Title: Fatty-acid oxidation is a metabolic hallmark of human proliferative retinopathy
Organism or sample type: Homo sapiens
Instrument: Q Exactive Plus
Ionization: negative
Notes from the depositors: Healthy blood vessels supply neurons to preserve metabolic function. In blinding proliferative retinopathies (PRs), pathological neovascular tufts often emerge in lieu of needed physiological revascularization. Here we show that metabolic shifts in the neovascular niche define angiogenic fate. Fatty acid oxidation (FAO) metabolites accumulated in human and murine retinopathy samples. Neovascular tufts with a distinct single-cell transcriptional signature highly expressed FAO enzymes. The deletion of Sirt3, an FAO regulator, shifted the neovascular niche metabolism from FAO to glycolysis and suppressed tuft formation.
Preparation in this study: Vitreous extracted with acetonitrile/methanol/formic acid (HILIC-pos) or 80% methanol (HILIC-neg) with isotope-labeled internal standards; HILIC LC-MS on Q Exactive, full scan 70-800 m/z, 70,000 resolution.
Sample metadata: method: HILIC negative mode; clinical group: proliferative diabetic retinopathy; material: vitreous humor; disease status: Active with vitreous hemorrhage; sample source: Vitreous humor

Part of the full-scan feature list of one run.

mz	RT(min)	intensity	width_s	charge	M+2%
175.051	1.58	1.4e5	4	-	-
119.035	1.58	8.3e5	9	-	-
256.059	1.58	5.3e5	19	1	-
141.001	1.58	1.8e5	6	-	-
100.040	1.58	1.4e5	13	-	-
187.038	1.59	1.7e5	13	-	-
175.035	1.59	1.4e5	4	-	-
83.014	1.60	2.4e5	3	-	-
76.970	1.60	1.3e6	1	-	-
211.082	1.60	2.2e5	14	-	-
164.035	1.60	2.1e5	7	-	-
114.028	1.60	1.3e5	2	-	-
131.035	1.61	8.7e5	2	-	-
305.055	1.61	2.2e5	12	-	-
202.109	1.61	1.2e5	8	-	-
90.986	1.61	1.1e6	2	-	-
119.035	1.61	9.5e5	1	-	-
137.036	1.62	4.9e5	16	-	-
163.069	1.62	1.6e5	2	-	-
125.024	1.62	1.5e5	4	-	-
233.078	1.62	2.0e5	16	-	-
269.078	1.62	1.6e5	7	-	-
161.046	1.63	1.2e6	3	-	-
175.051	1.63	1.3e5	3	-	-
143.035	1.63	1.1e6	4	-	-
76.970	1.64	1.5e6	2	-	-
152.065	1.64	7.8e5	14	-	-
193.018	1.64	2.7e5	11	-	-
125.024	1.65	1.8e5	2	-	-
215.005	1.65	1.6e5	7	-	-
175.035	1.66	1.2e5	5	-	-
114.028	1.66	2.0e5	3	-	-
161.046	1.67	1.5e6	3	-	-
119.017	1.67	5.1e5	2	-	-
306.058	1.67	3.8e5	12	-	-
281.036	1.67	3.5e5	11	-	-
95.980	1.67	1.7e5	10	-	-
157.033	1.67	1.5e5	3	-	-
267.091	1.67	1.4e5	13	-	-
123.012	1.68	1.7e6	18	-	-
76.970	1.68	1.5e6	2	-	-
100.934	1.68	7.9e5	6	-	-
149.046	1.68	6.5e5	13	-	-
302.045	1.68	4.1e5	7	1	-
200.056	1.68	2.4e5	10	-	-
133.051	1.68	1.6e5	9	-	-
130.944	1.68	5.1e5	28	-	-
90.986	1.69	1.3e6	3	-	-
279.039	1.69	9.9e5	12	1	-
303.083	1.69	2.0e5	6	-	-
153.065	1.69	1.6e5	10	-	-
110.025	1.69	1.5e5	8	-	-
141.001	1.69	1.6e5	2	-	-
201.989	1.69	1.6e5	24	-	-
112.023	1.69	1.4e5	7	-	-
76.970	1.70	1.4e6	4	-	-
220.083	1.70	1.6e5	16	-	-
244.065	1.70	6.4e5	9	-	-
125.024	1.70	1.8e5	3	-	-
423.126	1.70	1.3e5	6	-	-
107.035	1.70	1.3e5	6	-	-
87.009	1.71	3.9e5	7	-	-
153.017	1.73	5.3e5	8	-	-
125.024	1.74	2.7e5	2	-	-
100.934	1.75	8.2e5	3	-	-
212.092	1.75	1.8e5	32	-	-
141.001	1.75	1.6e5	7	-	-
87.009	1.75	5.5e5	2	-	-
83.014	1.75	2.2e5	7	-	-
181.078	1.76	1.8e5	13	-	-
131.035	1.77	1.4e6	2	-	-
85.029	1.77	1.2e6	3	-	-
94.981	1.78	1.6e6	3	-	-
125.024	1.78	2.8e5	2	-	-
222.135	1.78	1.4e5	5	-	-
238.039	1.78	2.2e5	16	-	-
83.014	1.78	2.1e5	2	-	-
85.029	1.79	1.1e6	2	-	-
212.061	1.79	3.0e5	9	-	-
100.934	1.79	8.0e5	4	-	-
217.048	1.80	1.3e6	13	1	34
181.063	1.80	1.8e5	10	-	-
85.029	1.81	1.5e6	1	-	-
83.014	1.81	2.5e5	2	-	-
125.024	1.81	4.5e5	2	-	-
94.981	1.82	1.4e6	2	-	-
87.009	1.82	1.0e6	4	-	-
153.017	1.83	6.5e5	5	-	-
183.076	1.83	3.2e5	15	-	-
98.036	1.83	1.3e5	5	-	-
264.160	1.84	2.9e5	6	-	-
179.049	1.84	1.9e5	4	-	-
141.001	1.85	1.5e5	3	-	-
94.981	1.85	1.2e6	2	-	-
100.934	1.85	8.3e5	2	-	-
245.043	1.85	1.4e5	10	-	-
87.009	1.86	1.4e6	2	-	-
368.125	1.86	1.6e5	6	-	-
125.024	1.86	6.3e5	3	-	-
369.121	1.86	6.2e5	10	1	-
83.014	1.86	4.1e5	3	-	-
81.035	1.87	1.4e5	5	-	-
233.155	1.88	1.4e5	3	-	-
107.035	1.88	6.6e5	5	-	-
212.058	1.88	1.7e5	8	-	-
112.986	1.88	1.6e5	16	-	-
361.136	1.88	1.6e5	6	-	-
100.934	1.88	8.6e5	2	-	-
83.014	1.89	4.9e5	2	-	-
164.058	1.89	1.9e5	6	-	-
144.038	1.90	5.1e5	6	-	-
143.021	1.90	1.4e5	2	-	-
94.981	1.90	1.2e6	4	-	-
125.024	1.90	9.5e5	2	-	-
91.029	1.91	2.1e5	7	-	-
564.346	1.91	4.5e5	6	1	-
94.981	1.92	1.0e6	1	-	-
223.020	1.92	3.1e5	27	-	-
84.009	1.92	2.0e5	24	-	-
107.035	1.93	8.4e5	2	1	-
119.017	1.93	2.4e5	3	-	-
83.014	1.94	7.3e5	4	-	-
118.981	1.94	3.0e5	22	-	-
179.048	1.95	4.4e5	6	-	-
235.020	1.95	1.3e5	3	-	-
102.028	1.95	6.7e5	7	-	-
201.038	1.95	3.3e5	17	-	-
156.991	1.95	2.5e5	5	-	-
99.045	1.96	2.9e5	16	-	-
89.021	1.96	2.7e5	6	-	-
114.028	1.97	1.3e6	7	-	-
125.024	1.97	1.2e6	4	-	-
217.038	1.97	1.3e5	10	-	-
113.027	1.97	3.0e5	4	-	-
145.039	1.98	1.4e5	3	-	-
101.934	1.98	1.4e5	2	-	-
218.033	1.98	4.2e5	19	-	-
153.017	1.99	7.1e5	19	-	-
179.063	1.99	5.1e5	9	-	-
113.028	1.99	1.9e5	4	-	-
94.981	1.99	1.0e6	6	-	-
179.048	1.99	5.2e5	4	-	-
261.059	1.99	5.0e5	16	-	-
99.009	1.99	1.7e5	13	-	-
242.176	1.99	4.6e5	15	-	-
463.328	1.99	2.1e5	2	-	-
114.028	2.00	1.1e6	2	-	-
121.039	2.00	2.0e5	12	-	-
435.297	2.00	1.8e5	6	-	-
115.029	2.00	1.9e5	9	-	-
255.144	2.00	1.9e5	18	-	-
72.993	2.01	1.8e5	8	-	-
90.028	2.01	1.5e6	5	-	-
368.109	2.01	9.2e5	14	-	-
321.081	2.01	2.8e5	13	-	-
217.036	2.01	2.3e5	6	-	-
305.082	2.01	1.9e5	3	-	-
311.169	2.01	1.4e5	2	-	-
179.069	2.01	1.3e5	5	-	-
107.035	2.02	1.2e6	5	-	-
338.182	2.02	7.5e5	11	1	-
269.088	2.02	6.2e5	20	-	-
225.062	2.02	6.0e5	16	-	-
97.029	2.02	4.4e5	17	-	-
563.130	2.02	3.7e5	7	-	-
361.125	2.02	2.0e5	5	-	-
171.028	2.02	1.8e5	15	-	-
103.029	2.02	1.6e5	3	-	-
228.160	2.02	1.4e5	3	-	-
218.006	2.02	1.3e5	2	-	-
264.160	2.02	2.4e5	5	-	-
96.017	2.02	1.3e5	6	-	-
91.029	2.02	3.3e5	10	-	-
100.156	2.02	1.7e5	10	-	-
115.040	2.03	5.2e5	14	-	-
479.053	2.03	1.5e5	2	-	-
211.109	2.03	1.3e5	4	-	-
125.024	2.03	1.4e6	5	1	-
120.038	2.03	9.1e5	15	-	-
360.123	2.03	7.6e5	14	-	-
73.029	2.03	6.9e5	16	-	-
87.045	2.03	4.3e5	15	-	-
221.067	2.03	2.9e5	8	-	-
81.035	2.03	2.3e5	9	-	-
114.028	2.04	1.5e6	8	-	-
83.014	2.04	9.3e5	7	-	-
275.054	2.04	4.4e5	15	-	-
299.099	2.04	3.5e5	14	-	-
105.019	2.04	2.8e5	23	-	-
75.009	2.04	2.4e5	18	-	-
153.188	2.04	1.5e5	8	-	-
355.107	2.04	1.3e5	2	-	-
107.035	2.04	1.3e6	2	-	-
94.981	2.04	9.8e5	2	-	-
144.038	2.04	9.0e5	13	-	-
221.012	2.04	3.8e5	28	-	-
327.182	2.04	1.5e5	1	-	-
79.650	2.05	1.9e5	11	-	-
280.979	2.05	1.3e5	3	-	-
163.050	2.05	2.1e5	12	-	-
547.168	2.06	1.4e5	4	-	-
107.035	2.06	1.1e6	1	-	-
179.002	2.06	2.1e5	20	-	-
217.038	2.06	1.6e5	8	-	-
264.072	2.07	1.4e5	1	-	-
157.037	2.07	1.2e6	6	1	-
94.981	2.08	1.0e6	2	-	-
81.035	2.08	2.0e5	2	-	-
114.031	2.08	1.6e5	5	-	-
369.110	2.09	2.1e5	13	-	-
242.052	2.09	1.0e6	25	-	-
158.912	2.09	3.9e5	32	-	-
265.148	2.09	2.5e5	7	-	-
179.065	2.09	3.6e5	4	-	-
293.176	2.09	2.2e5	7	-	-
309.171	2.09	2.2e5	8	-	-
119.037	2.10	1.6e5	2	-	-
100.934	2.11	9.0e5	4	-	-
277.051	2.11	1.6e5	6	-	-
212.061	2.11	2.7e5	9	-	-
194.082	2.12	3.0e5	12	-	-
148.991	2.12	4.4e5	31	-	-
159.122	2.12	2.1e5	10	-	-
347.075	2.12	1.3e5	4	-	-
94.981	2.13	1.3e6	3	-	-
238.039	2.13	1.5e5	4	-	-
86.000	2.13	4.6e5	41	-	-
83.014	2.14	4.4e5	3	-	-
100.934	2.15	7.1e5	6	-	-
160.912	2.15	3.4e5	53	-	-
298.990	2.15	2.3e5	22	-	-
86.000	2.17	5.3e5	7	-	-
245.066	2.17	2.2e5	8	-	-
183.041	2.17	1.5e5	7	-	-
154.034	2.17	1.4e5	5	-	-
137.036	2.18	2.6e5	9	-	-
212.059	2.19	1.5e5	6	-	-
153.031	2.20	1.5e6	9	-	-
119.017	2.20	6.0e5	3	-	-
175.035	2.20	1.4e5	2	-	-
244.059	2.20	1.3e5	7	-	-
76.970	2.21	1.4e6	7	-	-
175.050	2.22	1.4e5	2	-	-
177.040	2.23	9.8e5	5	-	-
71.014	2.23	9.2e5	2	-	-
90.986	2.23	9.0e5	5	-	-
212.089	2.23	2.8e5	14	-	-
155.947	2.24	2.8e5	5	-	-
71.014	2.24	6.1e5	2	-	-
201.989	2.24	2.3e5	44	-	-
175.051	2.24	1.7e5	4	-	-
401.131	2.24	1.3e5	6	-	-
119.017	2.25	6.9e5	6	-	-
212.061	2.25	2.7e5	9	-	-
175.037	2.25	2.1e5	5	-	-
168.963	2.26	1.4e6	7	-	-
100.934	2.26	6.3e5	2	-	-
241.093	2.26	1.3e5	8	-	-
302.045	2.26	1.3e5	6	-	-
175.051	2.26	2.1e5	3	-	-
181.010	2.26	1.5e5	9	-	-
142.021	2.27	4.9e5	1	-	-
155.947	2.27	3.5e5	2	-	-
341.109	2.29	5.2e5	11	1	-
175.051	2.30	2.1e5	7	-	-
130.087	2.30	9.3e5	2	-	-
71.014	2.30	3.7e5	9	-	-
404.105	2.30	2.5e5	18	1	-
292.891	2.30	1.9e5	14	-	-
254.961	2.31	2.7e5	19	-	-
169.963	2.31	1.6e5	16	-	-
123.012	2.32	8.8e5	6	-	-
188.971	2.32	7.3e5	43	-	-
109.996	2.32	2.8e5	36	-	-
400.092	2.32	2.1e5	8	-	-
175.035	2.32	2.0e5	7	-	-
129.019	2.34	1.5e5	2	-	-
119.017	2.35	8.1e5	5	-	-
168.963	2.35	1.4e6	10	-	-
100.934	2.35	6.7e5	17	-	-
142.020	2.35	6.3e5	1	-	-
267.036	2.35	5.9e5	42	-	-
299.063	2.35	4.3e5	44	-	-
113.024	2.36	5.6e5	7	-	-
175.036	2.36	2.4e5	4	-	-
110.993	2.36	2.0e5	28	-	-
287.044	2.36	1.7e5	37	-	-
141.001	2.36	1.4e5	4	-	-
146.082	2.36	7.9e5	2	-	-
199.171	2.36	1.4e5	16	-	-
175.036	2.37	2.3e5	2	-	-
129.019	2.37	1.9e5	4	-	-
246.940	2.37	6.2e5	38	-	-
86.000	2.37	5.1e5	11	-	-
175.051	2.37	2.4e5	7	-	-
144.103	2.37	1.8e5	7	-	-
121.030	2.37	1.3e5	8	-	-
142.020	2.38	7.0e5	7	-	-
88.040	2.38	5.7e5	2	-	-
160.912	2.38	3.9e5	27	-	-
212.062	2.38	2.4e5	5	-	-
96.977	2.38	1.5e5	6	-	-
310.902	2.38	1.4e5	3	-	-
182.979	2.38	1.3e5	17	-	-
90.986	2.38	8.9e5	16	-	-
146.966	2.38	1.3e5	13	-	-
260.956	2.39	1.5e5	12	-	-
247.940	2.39	1.3e5	3	-	-
88.040	2.41	9.6e5	2	-	-
202.987	2.41	1.7e5	19	-	-
105.989	2.41	1.5e5	15	-	-
175.035	2.41	2.2e5	2	-	-
175.051	2.44	2.5e5	5	-	-
239.023	2.44	2.8e5	12	-	-
130.062	2.44	9.2e5	3	-	-
130.082	2.44	2.7e5	4	-	-
383.120	2.44	1.4e5	2	-	-
312.987	2.44	1.4e5	16	-	-
212.067	2.45	8.7e5	23	-	-
261.059	2.45	2.5e5	13	-	-
105.019	2.45	2.0e5	11	-	-
179.050	2.45	1.4e5	3	-	-
377.086	2.46	3.9e5	18	-	-
184.095	2.47	1.6e5	8	-	-
254.020	2.47	1.3e5	1	-	-
141.001	2.47	1.7e5	6	-	-
326.146	2.47	1.7e5	7	-	-
212.089	2.48	1.5e6	5	-	-
76.970	2.48	1.6e6	2	-	-
356.175	2.48	6.4e5	8	1	-
318.068	2.48	3.2e5	7	-	-
283.139	2.48	2.3e5	7	-	-
283.164	2.48	2.2e5	3	-	-
310.151	2.48	1.5e6	7	1	-
342.159	2.48	1.1e6	8	1	-
304.053	2.48	5.3e5	8	-	-
147.086	2.48	1.9e5	7	-	-
225.062	2.48	1.9e5	9	-	-
379.083	2.48	1.5e5	16	-	-
359.120	2.48	1.4e5	8	-	-
226.075	2.48	1.2e5	4	-	-
155.002	2.49	6.1e5	23	-	-
213.093	2.50	1.4e5	7	-	-
212.067	2.51	9.6e5	2	-	-
179.048	2.51	1.5e5	7	-	-
221.012	2.51	4.6e5	12	-	-
472.179	2.52	2.0e5	7	-	-
156.103	2.52	1.3e5	4	-	-
119.017	2.52	7.8e5	3	-	-
143.035	2.52	1.7e5	11	-	-
175.051	2.53	2.4e5	6	-	-
283.114	2.53	6.2e5	8	-	-
310.126	2.53	1.4e5	5	-	-
212.084	2.54	4.7e5	17	-	-
212.061	2.54	2.8e5	8	-	-
200.039	2.54	2.6e5	5	-	-
77.970	2.54	1.3e5	2	-	-
179.064	2.54	1.2e5	1	-	-
382.068	2.55	6.2e5	4	-	-
229.996	2.55	2.1e5	3	-	-
76.970	2.55	1.5e6	2	-	-
212.067	2.55	1.1e6	4	-	-
175.050	2.55	2.5e5	18	-	-
119.017	2.56	7.1e5	1	-	-
130.083	2.56	1.8e5	3	-	-
152.044	2.56	3.5e5	10	-	-
105.019	2.56	2.7e5	19	-	-
112.052	2.56	1.7e5	6	-	-
157.033	2.57	2.0e5	27	-	-
383.072	2.57	1.2e5	3	-	-
76.970	2.58	1.6e6	5	-	-
119.017	2.58	7.4e5	2	-	-
156.944	2.58	2.7e5	40	-	-
188.978	2.58	1.9e5	39	-	-
130.083	2.58	1.6e5	4	-	-
116.072	2.58	4.6e5	2	-	-
142.020	2.59	6.4e5	9	-	-
175.035	2.59	2.5e5	4	-	-
212.067	2.62	8.5e5	5	-	-
255.017	2.62	1.5e5	11	-	-
187.973	2.62	1.1e6	42	-	-
119.017	2.62	8.4e5	8	-	-
100.934	2.62	5.8e5	6	-	-
313.042	2.62	1.3e5	8	-	-
86.000	2.62	4.3e5	31	-	-
175.051	2.63	2.5e5	3	-	-
123.012	2.63	6.2e5	16	-	-
155.947	2.63	4.4e5	33	-	-
312.987	2.63	1.5e5	9	-	-
247.940	2.64	1.2e5	6	-	-
175.035	2.64	2.1e5	4	-	-
292.946	2.65	1.7e5	15	-	-
132.996	2.65	1.3e5	21	-	-
168.963	2.65	1.4e6	13	-	-
247.041	2.65	7.0e5	36	-	-
155.002	2.65	6.8e5	9	-	-
249.977	2.65	2.7e5	40	-	-
473.283	2.65	2.5e5	3	1	-
233.924	2.65	2.5e5	14	1	-
330.998	2.65	2.1e5	16	-	-
